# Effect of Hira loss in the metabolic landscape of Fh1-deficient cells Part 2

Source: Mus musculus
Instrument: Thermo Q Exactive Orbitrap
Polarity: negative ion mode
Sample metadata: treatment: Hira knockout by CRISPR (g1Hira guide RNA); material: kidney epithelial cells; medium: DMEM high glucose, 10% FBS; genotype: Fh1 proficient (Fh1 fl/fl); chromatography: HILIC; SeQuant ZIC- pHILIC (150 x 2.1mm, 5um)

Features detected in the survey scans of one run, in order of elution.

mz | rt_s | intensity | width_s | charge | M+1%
344.099 | 566 | 9.1e4 | 12 | - | -
293.010 | 566 | 8.5e4 | 6 | - | -
463.094 | 566 | 7.9e4 | 8 | - | -
229.072 | 566 | 7.3e4 | 6 | - | -
181.087 | 566 | 7.3e4 | 9 | - | -
85.030 | 567 | 7.4e5 | 69 | - | -
265.048 | 567 | 3.2e5 | 7 | - | -
310.115 | 567 | 3.1e5 | 20 | - | -
139.007 | 567 | 3.0e5 | 10 | - | -
360.123 | 567 | 2.4e5 | 14 | 1 | 32
174.077 | 567 | 1.4e5 | 27 | - | -
290.088 | 567 | 1.3e5 | 8 | - | -
286.138 | 567 | 8.4e4 | 11 | - | -
529.171 | 567 | 7.2e4 | 11 | - | -
206.047 | 567 | 6.8e4 | 9 | - | -
199.001 | 568 | 4.8e5 | 10 | - | -
382.049 | 568 | 4.6e5 | 8 | - | -
116.929 | 568 | 4.4e5 | 21 | - | -
379.065 | 568 | 2.3e5 | 11 | - | -
313.051 | 568 | 1.8e5 | 6 | - | -
166.975 | 568 | 1.6e5 | 11 | - | -
374.113 | 568 | 1.5e5 | 7 | - | -
216.088 | 568 | 1.3e5 | 9 | - | -
243.966 | 568 | 1.3e5 | 5 | - | -
385.116 | 568 | 9.1e4 | 25 | - | -
141.017 | 568 | 8.8e4 | 15 | - | -
183.103 | 568 | 8.5e4 | 9 | - | -
159.030 | 568 | 8.1e4 | 7 | - | -
117.929 | 568 | 7.9e4 | 14 | - | -
108.022 | 568 | 7.6e4 | 14 | - | -
326.053 | 568 | 6.9e4 | 5 | - | -
194.049 | 569 | 3.6e5 | 10 | - | -
482.092 | 569 | 3.0e5 | 5 | - | -
433.114 | 569 | 2.6e5 | 9 | - | -
206.010 | 569 | 2.4e5 | 8 | - | -
123.902 | 569 | 2.0e5 | 123 | - | -
218.010 | 569 | 1.6e5 | 7 | - | -
273.000 | 569 | 1.5e5 | 9 | - | -
79.956 | 569 | 1.4e5 | 5 | - | -
297.973 | 569 | 1.4e5 | 6 | - | -
135.082 | 569 | 1.2e5 | 54 | - | -
415.103 | 569 | 1.1e5 | 8 | - | -
322.082 | 569 | 8.5e4 | 12 | - | -
436.114 | 571 | 2.8e5 | 20 | - | -
278.981 | 571 | 2.4e5 | 41 | - | -
176.056 | 571 | 1.9e5 | 14 | - | -
472.118 | 571 | 1.9e5 | 10 | - | -
124.046 | 571 | 1.8e5 | 4 | - | -
460.111 | 571 | 1.6e5 | 10 | - | -
99.009 | 571 | 1.6e5 | 35 | - | -
418.001 | 571 | 1.3e5 | 6 | - | -
306.049 | 571 | 1.1e5 | 25 | - | -
607.107 | 571 | 1.1e5 | 5 | - | -
185.045 | 571 | 8.8e4 | 90 | - | -
286.978 | 571 | 7.4e4 | 9 | - | -
671.198 | 571 | 7.1e4 | 6 | - | -
353.090 | 571 | 6.6e4 | 6 | - | -
124.002 | 572 | 7.3e5 | 9 | - | -
124.001 | 572 | 5.3e5 | 11 | - | -
521.034 | 572 | 3.4e5 | 10 | - | -
431.092 | 572 | 2.2e5 | 17 | - | -
710.140 | 572 | 1.6e5 | 7 | - | -
835.155 | 572 | 1.3e5 | 5 | - | -
492.120 | 572 | 1.3e5 | 12 | - | -
221.984 | 572 | 1.2e5 | 10 | - | -
127.006 | 572 | 1.2e5 | 6 | - | -
324.016 | 572 | 1.1e5 | 8 | - | -
125.061 | 572 | 7.7e4 | 19 | - | -
123.999 | 573 | 2.3e5 | 16 | - | -
646.049 | 573 | 1.8e5 | 10 | - | -
106.981 | 573 | 1.6e5 | 19 | - | -
771.063 | 573 | 1.3e5 | 9 | - | -
123.989 | 573 | 1.1e5 | 16 | - | -
219.185 | 573 | 1.1e5 | 51 | - | -
244.171 | 573 | 9.1e4 | 24 | - | -
80.012 | 573 | 8.5e4 | 9 | - | -
624.067 | 574 | 6.2e5 | 9 | 1 | 19
123.993 | 574 | 5.0e5 | 15 | - | -
585.125 | 574 | 3.3e5 | 10 | 1 | 23
874.098 | 574 | 3.2e5 | 7 | 1 | 27
124.023 | 574 | 2.5e5 | 11 | - | -
103.040 | 574 | 1.6e5 | 15 | - | -
751.079 | 574 | 1.5e5 | 7 | - | -
306.086 | 574 | 9.3e4 | 30 | - | -
896.079 | 574 | 8.8e4 | 6 | - | -
111.045 | 574 | 8.3e4 | 12 | - | -
371.066 | 574 | 7.4e4 | 8 | - | -
149.024 | 574 | 6.6e4 | 21 | - | -
87.009 | 576 | 6.4e5 | 15 | - | -
749.082 | 576 | 4.6e5 | 9 | - | -
79.957 | 576 | 3.1e5 | 17 | - | -
374.037 | 576 | 1.3e5 | 10 | - | -
85.004 | 576 | 9.7e4 | 9 | - | -
263.071 | 576 | 9.6e4 | 12 | - | -
149.061 | 576 | 8.5e4 | 9 | - | -
99.020 | 576 | 7.8e4 | 9 | - | -
141.075 | 576 | 7.7e4 | 20 | - | -
189.040 | 576 | 6.6e4 | 27 | - | -
115.040 | 577 | 6.1e5 | 83 | - | -
166.023 | 577 | 1.1e5 | 6 | - | -
164.000 | 577 | 9.3e4 | 14 | - | -
136.040 | 577 | 7.7e4 | 11 | - | -
227.072 | 577 | 7.0e4 | 48 | - | -
631.141 | 578 | 2.5e5 | 11 | - | -
240.144 | 578 | 1.2e5 | 14 | - | -
880.150 | 578 | 7.9e4 | 6 | - | -
243.985 | 578 | 6.9e4 | 15 | - | -
73.030 | 579 | 8.1e5 | 12 | - | -
124.011 | 579 | 7.5e5 | 19 | 1 | 17
125.004 | 579 | 6.8e5 | 14 | - | -
79.958 | 579 | 5.6e5 | 14 | - | -
505.107 | 579 | 3.1e5 | 9 | - | -
630.121 | 579 | 2.9e5 | 7 | - | -
123.991 | 579 | 2.7e5 | 7 | - | -
755.136 | 579 | 1.4e5 | 6 | - | -
286.061 | 579 | 1.4e5 | 16 | - | -
756.154 | 579 | 1.2e5 | 10 | - | -
71.014 | 581 | 6.8e5 | 14 | 1 | 11
245.114 | 581 | 4.0e5 | 12 | - | -
506.125 | 581 | 4.0e5 | 10 | 1 | 20
123.994 | 581 | 3.7e5 | 15 | - | -
187.061 | 581 | 2.1e5 | 16 | - | -
199.098 | 581 | 1.6e5 | 6 | - | -
305.045 | 582 | 7.0e5 | 42 | - | -
188.093 | 582 | 3.9e5 | 64 | - | -
268.104 | 582 | 3.9e5 | 9 | - | -
124.015 | 582 | 3.4e5 | 16 | - | -
328.117 | 582 | 2.0e5 | 11 | - | -
762.211 | 582 | 1.4e5 | 6 | - | -
112.041 | 582 | 1.3e5 | 132 | - | -
636.176 | 582 | 1.1e5 | 7 | - | -
327.098 | 582 | 8.6e4 | 10 | - | -
245.103 | 582 | 7.5e4 | 33 | - | -
156.066 | 583 | 3.2e5 | 38 | - | -
637.196 | 583 | 2.9e5 | 9 | - | -
244.119 | 583 | 2.8e5 | 26 | - | -
215.093 | 583 | 2.5e5 | 63 | - | -
511.161 | 583 | 1.9e5 | 7 | - | -
120.046 | 583 | 1.5e5 | 35 | - | -
89.038 | 583 | 1.2e5 | 6 | - | -
768.264 | 583 | 1.2e5 | 6 | - | -
307.167 | 583 | 8.6e4 | 9 | - | -
692.244 | 583 | 8.5e4 | 10 | - | -
528.107 | 583 | 7.7e4 | 7 | - | -
159.103 | 583 | 7.1e4 | 10 | - | -
279.077 | 584 | 8.5e5 | 12 | - | -
310.126 | 584 | 7.6e5 | 12 | 1 | 16
184.061 | 584 | 5.0e5 | 81 | - | -
302.101 | 584 | 4.3e5 | 12 | - | -
436.159 | 584 | 4.2e5 | 11 | 1 | 15
202.083 | 584 | 3.7e5 | 15 | - | -
348.088 | 584 | 2.6e5 | 10 | - | -
241.145 | 584 | 2.5e5 | 31 | - | -
304.062 | 584 | 2.1e5 | 7 | - | -
191.020 | 584 | 1.9e5 | 26 | - | -
364.092 | 584 | 1.8e5 | 14 | - | -
227.093 | 584 | 1.5e5 | 75 | - | -
181.027 | 584 | 1.1e5 | 12 | - | -
763.228 | 584 | 8.1e4 | 9 | - | -
350.165 | 584 | 6.8e4 | 15 | - | -
117.020 | 585 | 7.2e5 | 39 | - | -
112.052 | 585 | 5.3e5 | 363 | - | -
242.080 | 585 | 4.3e5 | 14 | - | -
277.059 | 585 | 2.3e5 | 12 | - | -
189.077 | 585 | 2.2e5 | 31 | - | -
643.250 | 585 | 2.0e5 | 9 | - | -
201.077 | 585 | 2.0e5 | 30 | - | -
292.073 | 585 | 1.9e5 | 12 | - | -
213.017 | 585 | 1.3e5 | 9 | - | -
78.959 | 585 | 1.2e5 | 5 | - | -
229.072 | 585 | 1.0e5 | 31 | - | -
253.988 | 585 | 9.4e4 | 28 | - | -
386.147 | 585 | 8.9e4 | 7 | - | -
255.077 | 585 | 7.8e4 | 9 | - | -
223.109 | 585 | 7.1e4 | 9 | - | -
154.041 | 585 | 7.1e4 | 9 | - | -
226.049 | 587 | 4.9e5 | 14 | - | -
238.109 | 587 | 3.4e5 | 40 | - | -
341.150 | 587 | 3.2e5 | 15 | - | -
316.117 | 587 | 2.5e5 | 14 | - | -
230.020 | 587 | 1.8e5 | 14 | - | -
226.109 | 587 | 1.8e5 | 31 | - | -
88.038 | 587 | 1.7e5 | 7 | - | -
513.199 | 587 | 1.2e5 | 10 | - | -
534.162 | 587 | 1.0e5 | 7 | - | -
76.970 | 587 | 9.7e4 | 36 | - | -
154.051 | 587 | 9.6e4 | 9 | - | -
125.001 | 587 | 9.1e4 | 10 | - | -
723.268 | 587 | 8.3e4 | 11 | - | -
211.061 | 587 | 7.5e4 | 33 | - | -
303.097 | 587 | 7.5e4 | 15 | - | -
321.049 | 587 | 7.3e4 | 9 | - | -
88.036 | 587 | 7.2e4 | 9 | - | -
88.044 | 587 | 7.1e4 | 9 | - | -
155.059 | 588 | 3.2e5 | 26 | - | -
162.077 | 588 | 2.6e5 | 11 | - | -
110.072 | 588 | 2.3e5 | 25 | - | -
428.110 | 588 | 2.2e5 | 10 | - | -
152.996 | 588 | 1.7e5 | 9 | - | -
769.284 | 588 | 1.5e5 | 10 | - | -
300.086 | 588 | 1.5e5 | 12 | - | -
638.215 | 588 | 1.3e5 | 10 | - | -
187.098 | 588 | 1.1e5 | 38 | - | -
575.199 | 588 | 9.8e4 | 8 | - | -
152.044 | 588 | 9.0e4 | 18 | - | -
260.129 | 588 | 8.2e4 | 20 | - | -
775.338 | 588 | 8.1e4 | 6 | - | -
262.145 | 588 | 7.9e4 | 31 | - | -
91.040 | 589 | 3.5e5 | 349 | - | -
137.036 | 589 | 2.2e5 | 36 | - | -
644.271 | 589 | 1.5e5 | 8 | - | -
283.114 | 589 | 1.2e5 | 10 | - | -
303.145 | 589 | 1.0e5 | 34 | - | -
136.052 | 589 | 8.5e4 | 21 | - | -
175.061 | 589 | 8.2e4 | 26 | - | -
194.082 | 589 | 7.9e4 | 36 | - | -
87.009 | 590 | 5.1e5 | 64 | - | -
149.097 | 590 | 1.2e5 | 86 | - | -
95.980 | 590 | 1.1e5 | 36 | - | -
411.166 | 592 | 5.5e5 | 15 | 1 | 19
74.991 | 592 | 2.3e5 | 167 | - | -
154.069 | 592 | 2.1e5 | 26 | - | -
93.046 | 592 | 2.0e5 | 28 | - | -
354.073 | 592 | 1.3e5 | 14 | - | -
170.102 | 592 | 9.7e4 | 29 | - | -
154.081 | 592 | 9.0e4 | 19 | - | -
303.084 | 592 | 8.9e4 | 16 | - | -
341.120 | 592 | 8.8e4 | 15 | - | -
394.147 | 592 | 8.5e4 | 14 | - | -
592.199 | 592 | 8.2e4 | 13 | - | -
101.064 | 592 | 6.8e4 | 24 | - | -
117.019 | 593 | 6.4e5 | 6 | - | -
423.158 | 593 | 2.0e5 | 13 | - | -
307.114 | 593 | 1.8e5 | 10 | - | -
131.046 | 593 | 1.2e5 | 15 | - | -
192.988 | 593 | 1.2e5 | 13 | - | -
217.058 | 593 | 8.5e4 | 25 | - | -
170.028 | 593 | 7.4e4 | 29 | - | -
239.140 | 594 | 6.8e5 | 163 | - | -
309.132 | 594 | 6.8e5 | 23 | 1 | 9
413.135 | 594 | 2.7e5 | 13 | - | -
154.087 | 594 | 1.4e5 | 23 | - | -
301.059 | 595 | 1.3e5 | 20 | - | -
545.223 | 595 | 1.1e5 | 10 | - | -
94.030 | 595 | 8.4e4 | 34 | - | -
336.142 | 597 | 1.0e5 | 21 | - | -
261.064 | 597 | 8.6e4 | 9 | - | -
365.115 | 598 | 2.1e5 | 11 | - | -
143.556 | 598 | 1.1e5 | 13 | - | -
435.118 | 598 | 8.7e4 | 10 | - | -
466.168 | 598 | 7.9e4 | 23 | - | -
231.099 | 599 | 7.0e5 | 14 | 1 | 11
310.102 | 599 | 2.6e5 | 10 | - | -
328.028 | 599 | 1.3e5 | 15 | - | -
499.209 | 599 | 1.2e5 | 9 | - | -
154.057 | 599 | 1.2e5 | 14 | - | -
207.938 | 599 | 7.3e4 | 9 | - | -
126.056 | 599 | 7.0e4 | 34 | - | -
243.966 | 599 | 6.8e4 | 13 | - | -
288.076 | 601 | 8.8e5 | 13 | 1 | 8
117.019 | 601 | 6.6e5 | 6 | - | -
392.194 | 601 | 1.4e5 | 23 | - | -
255.009 | 601 | 1.2e5 | 11 | - | -
521.190 | 601 | 8.3e4 | 9 | - | -
110.008 | 601 | 8.2e4 | 11 | - | -
576.204 | 601 | 6.6e4 | 11 | - | -
239.014 | 602 | 4.8e5 | 9 | - | -
227.971 | 602 | 1.5e5 | 10 | - | -
530.189 | 602 | 9.5e4 | 13 | - | -
106.041 | 602 | 7.3e4 | 9 | - | -
281.978 | 603 | 3.1e5 | 10 | - | -
290.092 | 603 | 2.7e5 | 11 | - | -
450.103 | 603 | 2.1e5 | 9 | - | -
420.119 | 603 | 1.6e5 | 11 | - | -
263.082 | 603 | 1.2e5 | 10 | - | -
148.005 | 603 | 1.0e5 | 11 | - | -
274.021 | 603 | 7.5e4 | 14 | - | -
285.064 | 604 | 4.4e5 | 11 | - | -
219.164 | 604 | 1.2e5 | 44 | - | -
496.152 | 604 | 8.9e4 | 11 | - | -
439.060 | 604 | 7.7e4 | 10 | - | -
279.007 | 604 | 6.8e4 | 8 | - | -
370.016 | 604 | 6.8e4 | 6 | - | -
365.150 | 606 | 3.4e5 | 21 | - | -
297.056 | 606 | 2.2e5 | 11 | - | -
176.044 | 606 | 1.5e5 | 19 | - | -
331.114 | 606 | 1.5e5 | 20 | - | -
343.106 | 606 | 7.0e4 | 11 | - | -
377.143 | 607 | 1.3e5 | 9 | - | -
206.047 | 607 | 1.3e5 | 11 | - | -
172.958 | 607 | 9.7e4 | 13 | - | -
90.971 | 607 | 6.7e4 | 26 | - | -
100.986 | 608 | 2.3e5 | 33 | - | -
194.906 | 608 | 1.2e5 | 20 | - | -
250.037 | 608 | 8.7e4 | 9 | - | -
237.092 | 608 | 6.9e4 | 19 | - | -
276.064 | 609 | 2.8e5 | 8 | - | -
487.152 | 609 | 9.9e4 | 6 | - | -
207.036 | 609 | 9.8e4 | 5 | - | -
298.046 | 609 | 8.8e4 | 8 | - | -
98.025 | 611 | 7.8e5 | 64 | - | -
115.040 | 611 | 5.2e5 | 43 | - | -
322.114 | 611 | 3.9e5 | 9 | - | -
334.106 | 611 | 2.0e5 | 5 | - | -
141.056 | 611 | 8.1e4 | 56 | - | -
325.126 | 612 | 5.5e5 | 9 | - | -
300.131 | 612 | 5.2e5 | 9 | 1 | 10
327.141 | 612 | 2.3e5 | 8 | - | -
457.169 | 612 | 1.4e5 | 8 | - | -
292.059 | 612 | 1.2e5 | 9 | - | -
444.115 | 612 | 1.0e5 | 5 | - | -
230.039 | 612 | 8.0e4 | 6 | - | -
73.030 | 613 | 8.0e5 | 34 | - | -
692.253 | 613 | 2.9e5 | 9 | - | -
241.012 | 613 | 2.3e5 | 9 | - | -
229.083 | 613 | 1.7e5 | 29 | - | -
383.194 | 613 | 1.6e5 | 28 | - | -
80.917 | 613 | 1.4e5 | 40 | - | -
245.078 | 613 | 1.1e5 | 8 | - | -
402.165 | 613 | 8.6e4 | 9 | - | -
101.072 | 614 | 5.6e5 | 5 | - | -
525.204 | 614 | 1.8e5 | 23 | - | -
176.056 | 614 | 1.7e5 | 15 | - | -
94.993 | 614 | 7.6e4 | 25 | - | -
107.025 | 616 | 7.6e5 | 6 | - | -
168.043 | 616 | 7.1e5 | 15 | - | -
145.042 | 616 | 5.5e5 | 10 | - | -
129.056 | 616 | 5.1e5 | 160 | - | -
115.921 | 616 | 3.3e5 | 20 | - | -
385.147 | 616 | 2.4e5 | 15 | - | -
336.094 | 616 | 2.1e5 | 9 | - | -
155.108 | 616 | 1.9e5 | 26 | - | -
379.131 | 616 | 1.5e5 | 11 | - | -
191.129 | 616 | 1.4e5 | 29 | - | -
147.062 | 616 | 1.2e5 | 12 | - | -
182.987 | 616 | 1.2e5 | 9 | - | -
357.154 | 617 | 5.9e5 | 18 | - | -
145.039 | 617 | 3.4e5 | 9 | - | -
475.147 | 617 | 2.2e5 | 15 | - | -
127.047 | 617 | 1.3e5 | 15 | - | -
121.051 | 617 | 1.1e5 | 21 | - | -
169.066 | 617 | 1.1e5 | 43 | - | -
358.146 | 618 | 1.9e5 | 19 | - | -
98.025 | 619 | 9.0e5 | 26 | - | -
231.099 | 619 | 5.3e5 | 12 | - | -
403.556 | 619 | 5.2e5 | 11 | 2 | 43
109.041 | 619 | 4.0e5 | 11 | - | -
607.228 | 619 | 2.7e5 | 15 | - | -
82.030 | 619 | 2.1e5 | 14 | - | -
110.025 | 619 | 1.9e5 | 38 | - | -
100.041 | 619 | 1.8e5 | 24 | - | -
84.046 | 619 | 7.3e4 | 12 | - | -
186.158 | 619 | 6.8e4 | 10 | - | -
181.038 | 619 | 6.5e4 | 19 | - | -
243.039 | 621 | 7.5e5 | 19 | - | -
97.041 | 621 | 2.8e5 | 12 | - | -
329.087 | 621 | 2.7e5 | 20 | - | -
299.025 | 621 | 1.3e5 | 7 | - | -
96.960 | 621 | 1.3e5 | 11 | - | -
106.017 | 621 | 7.3e4 | 12 | - | -
265.021 | 622 | 6.1e5 | 29 | - | -
145.074 | 622 | 5.9e5 | 10 | - | -
808.120 | 622 | 4.7e5 | 11 | 1 | 29
145.047 | 622 | 4.7e5 | 11 | - | -
145.084 | 622 | 4.2e5 | 11 | - | -
459.170 | 622 | 3.6e5 | 15 | 1 | 20
272.089 | 622 | 1.9e5 | 10 | - | -
200.997 | 622 | 1.6e5 | 10 | - | -
318.077 | 622 | 1.4e5 | 11 | - | -
74.025 | 622 | 1.4e5 | 6 | - | -
244.987 | 622 | 1.1e5 | 23 | - | -
643.198 | 622 | 1.1e5 | 15 | - | -
152.071 | 622 | 9.7e4 | 15 | - | -
196.054 | 623 | 5.2e5 | 23 | - | -
113.036 | 623 | 4.9e5 | 6 | - | -
188.068 | 623 | 3.4e5 | 15 | - | -
307.115 | 623 | 2.8e5 | 10 | - | -
239.060 | 623 | 2.0e5 | 43 | - | -
86.025 | 623 | 1.8e5 | 80 | - | -
199.134 | 623 | 1.4e5 | 58 | - | -
143.046 | 623 | 1.3e5 | 15 | - | -
203.021 | 623 | 1.0e5 | 14 | - | -
608.230 | 623 | 9.9e4 | 12 | - | -
228.099 | 623 | 9.9e4 | 7 | - | -
292.128 | 623 | 8.2e4 | 8 | - | -
358.155 | 623 | 8.0e4 | 14 | - | -
524.201 | 624 | 8.3e5 | 23 | - | -
114.020 | 624 | 5.3e5 | 8 | - | -
145.015 | 624 | 3.1e5 | 14 | - | -
416.085 | 624 | 9.5e4 | 9 | - | -
497.139 | 624 | 7.8e4 | 21 | - | -
248.033 | 626 | 4.1e5 | 11 | - | -
308.058 | 626 | 3.5e5 | 43 | - | -
567.238 | 626 | 2.3e5 | 29 | - | -
649.216 | 626 | 2.0e5 | 11 | - | -
627.222 | 626 | 9.8e4 | 9 | - | -
509.101 | 626 | 9.4e4 | 14 | - | -
277.115 | 627 | 4.2e5 | 11 | - | -
433.072 | 627 | 2.0e5 | 15 | - | -
476.109 | 627 | 1.9e5 | 15 | - | -
